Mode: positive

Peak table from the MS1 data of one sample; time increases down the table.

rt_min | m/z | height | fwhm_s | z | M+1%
17.53 | 570.599 | 2.6e1 | 4 | - | -
17.53 | 102.092 | 2.3e1 | 17 | - | -
17.53 | 660.494 | 1.7e1 | 3 | - | -
17.54 | 549.521 | 5.4e1 | 4 | - | -
17.54 | 614.558 | 5.4e1 | 5 | - | -
17.54 | 661.639 | 4.8e1 | 5 | - | -
17.54 | 406.335 | 2.7e1 | 4 | - | -
17.54 | 491.424 | 1.9e1 | 5 | - | -
17.54 | 339.349 | 1.8e1 | 4 | - | -
17.55 | 641.582 | 3.8e1 | 3 | - | -
17.55 | 410.352 | 1.9e1 | 7 | - | -
17.56 | 182.194 | 5.6e1 | 7 | - | -
17.56 | 524.527 | 5.4e1 | 9 | - | -
17.56 | 553.554 | 5.3e1 | 15 | - | -
17.56 | 642.599 | 5.1e1 | 5 | - | -
17.56 | 649.628 | 4.8e1 | 4 | - | -
17.56 | 677.662 | 4.1e1 | 5 | - | -
17.56 | 508.491 | 3.7e1 | 5 | - | -
17.56 | 577.407 | 1.4e1 | 4 | - | -
17.56 | 560.509 | 4.2e1 | 8 | - | -
17.56 | 733.714 | 3.1e1 | 5 | - | -
17.56 | 385.291 | 3.0e1 | 4 | - | -
17.56 | 709.499 | 2.3e1 | 4 | - | -
17.56 | 719.708 | 2.2e1 | 6 | - | -
17.56 | 493.451 | 2.0e1 | 5 | - | -
17.56 | 449.379 | 1.3e1 | 6 | - | -
17.57 | 584.493 | 3.0e1 | 5 | - | -
17.57 | 727.676 | 2.2e1 | 7 | - | -
17.57 | 544.466 | 2.1e1 | 4 | - | -
17.57 | 485.388 | 1.6e1 | 4 | - | -
17.58 | 658.622 | 5.6e1 | 4 | - | -
17.58 | 609.617 | 5.2e1 | 9 | - | -
17.58 | 656.628 | 3.6e1 | 3 | - | -
17.58 | 261.137 | 2.0e1 | 4 | - | -
17.58 | 476.421 | 1.4e1 | 9 | - | -
17.59 | 357.267 | 4.4e1 | 12 | - | -
17.59 | 685.457 | 2.9e1 | 5 | - | -
17.59 | 528.542 | 2.8e1 | 4 | - | -
17.59 | 728.699 | 2.4e1 | 5 | - | -
17.60 | 600.548 | 5.6e1 | 8 | - | -
17.60 | 631.594 | 5.1e1 | 9 | - | -
17.60 | 445.320 | 3.4e1 | 5 | - | -
17.61 | 445.308 | 3.2e1 | 7 | - | -
17.61 | 469.934 | 2.9e1 | 4 | - | -
17.61 | 686.455 | 2.3e1 | 6 | - | -
17.61 | 474.378 | 1.2e1 | 4 | - | -
17.61 | 129.990 | 4.5e1 | 14 | - | -
17.61 | 401.288 | 4.1e1 | 5 | - | -
17.61 | 586.530 | 3.8e1 | 3 | - | -
17.61 | 575.400 | 1.6e1 | 11 | - | -
17.61 | 505.461 | 1.6e1 | 5 | - | -
17.62 | 553.541 | 4.0e1 | 5 | - | -
17.62 | 651.662 | 3.8e1 | 5 | - | -
17.62 | 508.477 | 2.9e1 | 5 | - | -
17.62 | 242.929 | 2.1e1 | 8 | - | -
17.63 | 672.641 | 5.5e1 | 7 | - | -
17.63 | 563.533 | 4.8e1 | 4 | - | -
17.63 | 668.620 | 4.8e1 | 5 | - | -
17.63 | 522.491 | 4.2e1 | 4 | - | -
17.63 | 362.930 | 3.4e1 | 11 | - | -
17.63 | 687.650 | 3.2e1 | 4 | - | -
17.63 | 708.511 | 2.8e1 | 5 | - | -
17.63 | 498.906 | 2.3e1 | 3 | - | -
17.64 | 654.607 | 5.2e1 | 7 | - | -
17.64 | 670.621 | 5.1e1 | 9 | - | -
17.64 | 430.914 | 4.7e1 | 3 | - | -
17.64 | 625.553 | 3.4e1 | 4 | - | -
17.64 | 634.884 | 2.2e1 | 4 | - | -
17.64 | 763.565 | 2.0e1 | 5 | - | -
17.64 | 702.872 | 1.3e1 | 4 | - | -
17.65 | 406.339 | 2.7e1 | 5 | - | -
17.65 | 566.901 | 2.3e1 | 5 | - | -
17.65 | 569.469 | 2.2e1 | 4 | - | -
17.66 | 577.541 | 5.5e1 | 7 | - | -
17.66 | 696.645 | 4.3e1 | 6 | - | -
17.66 | 679.671 | 4.3e1 | 3 | - | -
17.66 | 698.653 | 3.8e1 | 4 | - | -
17.66 | 544.474 | 2.9e1 | 5 | - | -
17.66 | 506.465 | 2.9e1 | 3 | - | -
17.66 | 742.702 | 2.8e1 | 3 | - | -
17.66 | 380.338 | 1.2e1 | 3 | - | -
17.66 | 413.273 | 3.5e1 | 7 | - | -
17.66 | 734.766 | 2.8e1 | 8 | - | -
17.66 | 773.671 | 1.6e1 | 4 | - | -
17.67 | 597.503 | 3.6e1 | 11 | - | -
17.67 | 512.518 | 3.3e1 | 4 | - | -
17.67 | 399.308 | 2.9e1 | 6 | - | -
17.67 | 443.325 | 2.9e1 | 4 | - | -
17.67 | 735.754 | 1.7e1 | 4 | - | -
17.68 | 579.568 | 5.7e1 | 5 | - | -
17.68 | 659.610 | 4.3e1 | 7 | - | -
17.68 | 556.595 | 2.3e1 | 4 | - | -
17.68 | 473.354 | 2.2e1 | 3 | - | -
17.68 | 739.661 | 1.5e1 | 4 | - | -
17.69 | 577.552 | 5.3e1 | 5 | - | -
17.69 | 637.630 | 5.2e1 | 5 | - | -
17.69 | 615.541 | 5.1e1 | 3 | - | -
17.69 | 670.609 | 4.2e1 | 4 | - | -
17.69 | 535.492 | 3.4e1 | 9 | - | -
17.69 | 509.488 | 3.2e1 | 3 | - | -
17.69 | 695.646 | 2.6e1 | 7 | - | -
17.69 | 764.550 | 2.5e1 | 5 | - | -
17.69 | 686.462 | 1.5e1 | 5 | - | -
17.69 | 641.692 | 1.2e1 | 4 | - | -
17.70 | 584.614 | 3.4e1 | 6 | - | -
17.70 | 517.450 | 2.3e1 | 5 | - | -
17.70 | 491.418 | 1.9e1 | 3 | - | -
17.70 | 503.439 | 1.7e1 | 7 | - | -
17.70 | 327.252 | 1.7e1 | 14 | - | -
17.71 | 629.566 | 5.2e1 | 6 | - | -
17.71 | 673.637 | 4.0e1 | 12 | - | -
17.71 | 530.472 | 2.6e1 | 5 | - | -
17.72 | 647.618 | 5.5e1 | 4 | - | -
17.72 | 702.677 | 5.0e1 | 9 | - | -
17.72 | 677.684 | 3.8e1 | 6 | - | -
17.72 | 496.486 | 3.7e1 | 5 | - | -
17.72 | 521.489 | 3.1e1 | 5 | - | -
17.72 | 304.978 | 2.4e1 | 7 | - | -
17.72 | 731.724 | 2.0e1 | 6 | - | -
17.72 | 729.599 | 1.7e1 | 4 | - | -
17.72 | 574.528 | 5.5e1 | 5 | - | -
17.72 | 313.240 | 2.9e1 | 10 | - | -
17.72 | 569.599 | 2.7e1 | 4 | - | -
17.72 | 273.172 | 2.7e1 | 10 | - | -
17.72 | 498.496 | 2.7e1 | 6 | - | -
17.72 | 509.479 | 2.6e1 | 4 | - | -
17.72 | 744.730 | 2.4e1 | 7 | - | -
17.72 | 765.516 | 2.2e1 | 7 | - | -
17.72 | 452.413 | 1.5e1 | 5 | - | -
17.72 | 102.128 | 1.3e1 | 3 | - | -
17.73 | 692.690 | 5.6e1 | 5 | 1 | 67
17.74 | 589.542 | 5.5e1 | 12 | - | -
17.74 | 642.587 | 5.0e1 | 13 | - | -
17.74 | 561.513 | 4.6e1 | 8 | - | -
17.74 | 627.578 | 4.3e1 | 6 | - | -
17.74 | 520.486 | 4.1e1 | 8 | - | -
17.74 | 555.571 | 3.2e1 | 2 | - | -
17.74 | 493.452 | 2.5e1 | 10 | - | -
17.74 | 498.512 | 2.5e1 | 6 | - | -
17.74 | 393.309 | 1.5e1 | 7 | - | -
17.75 | 541.558 | 3.3e1 | 7 | - | -
17.75 | 511.491 | 3.2e1 | 4 | - | -
17.75 | 519.462 | 2.9e1 | 8 | - | -
17.75 | 758.701 | 2.5e1 | 5 | - | -
17.75 | 583.475 | 2.4e1 | 4 | - | -
17.76 | 523.490 | 4.6e1 | 6 | - | -
17.76 | 535.500 | 4.6e1 | 7 | - | -
17.76 | 547.499 | 4.1e1 | 12 | - | -
17.76 | 525.515 | 3.4e1 | 13 | - | -
17.76 | 558.502 | 3.2e1 | 4 | - | -
17.76 | 475.397 | 1.6e1 | 7 | - | -
17.77 | 649.648 | 4.8e1 | 5 | - | -
17.77 | 539.531 | 4.5e1 | 16 | - | -
17.77 | 599.521 | 3.6e1 | 5 | - | -
17.77 | 746.550 | 1.0e1 | 3 | - | -
17.77 | 675.654 | 4.4e1 | 6 | - | -
17.77 | 495.461 | 2.3e1 | 4 | - | -
17.77 | 484.494 | 1.8e1 | 7 | - | -
17.78 | 704.701 | 4.6e1 | 5 | - | -
17.78 | 570.483 | 3.2e1 | 5 | - | -
17.78 | 507.463 | 2.9e1 | 5 | - | -
17.78 | 506.459 | 2.8e1 | 3 | - | -
17.79 | 524.522 | 5.5e1 | 6 | - | -
17.79 | 625.649 | 4.2e1 | 6 | - | -
17.79 | 487.818 | 2.5e1 | 5 | - | -
17.80 | 657.616 | 2.9e1 | 4 | - | -
17.83 | 462.822 | 5.6e1 | 4 | - | -
17.83 | 269.883 | 2.5e1 | 3 | - | -
17.83 | 475.727 | 2.5e1 | 4 | - | -
17.83 | 178.996 | 3.0e1 | 4 | - | -
17.83 | 479.730 | 2.8e1 | 5 | - | -
17.83 | 434.706 | 2.1e1 | 3 | - | -
17.84 | 275.886 | 5.5e1 | 5 | - | -
17.84 | 124.959 | 2.6e1 | 5 | - | -
17.85 | 199.989 | 2.6e1 | 3 | - | -
17.86 | 153.988 | 2.7e1 | 4 | - | -
17.86 | 709.566 | 1.2e1 | 4 | - | -
17.87 | 245.872 | 4.6e1 | 3 | - | -
17.87 | 176.965 | 2.5e1 | 4 | - | -
17.87 | 204.965 | 1.4e1 | 3 | - | -
17.88 | 353.838 | 4.0e1 | 5 | - | -
17.88 | 240.887 | 2.4e1 | 4 | - | -
17.88 | 397.738 | 1.7e1 | 3 | - | -
17.88 | 133.929 | 4.4e1 | 3 | - | -
17.88 | 425.761 | 3.8e1 | 4 | - | -
17.88 | 217.862 | 2.6e1 | 4 | - | -
17.88 | 444.726 | 1.4e1 | 4 | - | -
17.88 | 371.834 | 1.3e1 | 4 | - | -
17.89 | 174.955 | 5.2e1 | 5 | - | -
17.89 | 396.743 | 2.8e1 | 4 | - | -
17.89 | 224.989 | 1.2e1 | 5 | - | -
17.90 | 293.854 | 4.3e1 | 3 | - | -
17.91 | 508.711 | 2.4e1 | 7 | - | -
17.92 | 199.986 | 4.1e1 | 3 | - | -
17.92 | 111.524 | 2.3e1 | 5 | - | -
17.92 | 140.998 | 1.8e1 | 4 | - | -
17.92 | 400.745 | 1.3e1 | 4 | - | -
17.92 | 124.956 | 1.2e1 | 4 | - | -
17.92 | 102.506 | 1.0e1 | 3 | - | -
17.92 | 556.675 | 8.1e0 | 4 | - | -
